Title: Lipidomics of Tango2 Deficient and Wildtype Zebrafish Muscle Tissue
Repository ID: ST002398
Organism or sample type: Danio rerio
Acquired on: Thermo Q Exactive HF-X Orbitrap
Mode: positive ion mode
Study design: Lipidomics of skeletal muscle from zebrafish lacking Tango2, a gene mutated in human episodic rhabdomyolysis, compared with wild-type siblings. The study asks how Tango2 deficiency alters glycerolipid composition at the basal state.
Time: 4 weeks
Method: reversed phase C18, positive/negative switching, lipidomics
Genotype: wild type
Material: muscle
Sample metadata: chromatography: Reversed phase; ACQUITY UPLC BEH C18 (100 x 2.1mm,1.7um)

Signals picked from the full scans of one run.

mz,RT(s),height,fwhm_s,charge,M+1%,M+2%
847.726,754,1.6e7,11,1,53,15
893.680,754,1.4e7,5,-,-,-
787.608,754,1.2e7,27,-,-,-
1740.384,754,9.0e6,4,-,-,-
835.606,754,7.9e6,8,-,-,-
796.644,754,7.0e6,8,1,52,-
439.378,754,6.7e6,10,-,-,-
833.592,754,5.4e6,44,-,-,-
809.587,754,5.4e6,17,-,-,-
830.572,754,5.1e6,22,-,-,-
768.554,754,2.7e6,18,-,-,-
623.561,754,2.3e6,6,-,-,-
1059.295,754,2.2e6,9,-,-,-
341.305,755,4.9e7,7,1,26,-
780.671,755,3.7e7,7,1,49,15
645.543,755,3.3e7,8,1,38,10
610.614,755,3.2e7,7,1,43,-
936.708,755,3.0e7,7,1,66,24
592.603,755,2.0e7,5,-,-,-
636.629,755,1.8e7,12,1,46,-
618.618,755,1.4e7,7,1,38,-
619.527,755,1.2e7,9,1,36,-
798.686,755,1.1e7,5,1,45,-
656.584,755,8.0e6,10,-,-,-
614.572,755,7.8e6,7,-,-,-
838.673,755,6.9e6,6,-,-,-
629.571,755,6.3e6,9,-,-,-
805.693,755,4.8e6,12,-,-,-
724.681,755,3.7e6,7,-,-,-
828.617,755,2.5e6,5,-,-,-
894.695,757,3.4e7,7,1,54,-
840.649,757,8.8e6,5,-,-,-
1714.366,757,5.4e6,7,1,113,53
760.620,757,4.8e6,9,-,-,-
1688.353,757,4.0e6,5,-,-,-
563.410,757,3.4e6,14,-,-,-
540.481,757,2.6e6,13,-,-,-
680.656,758,4.5e7,7,1,55,12
882.699,758,4.4e7,8,1,52,-
860.720,758,3.5e7,5,1,60,-
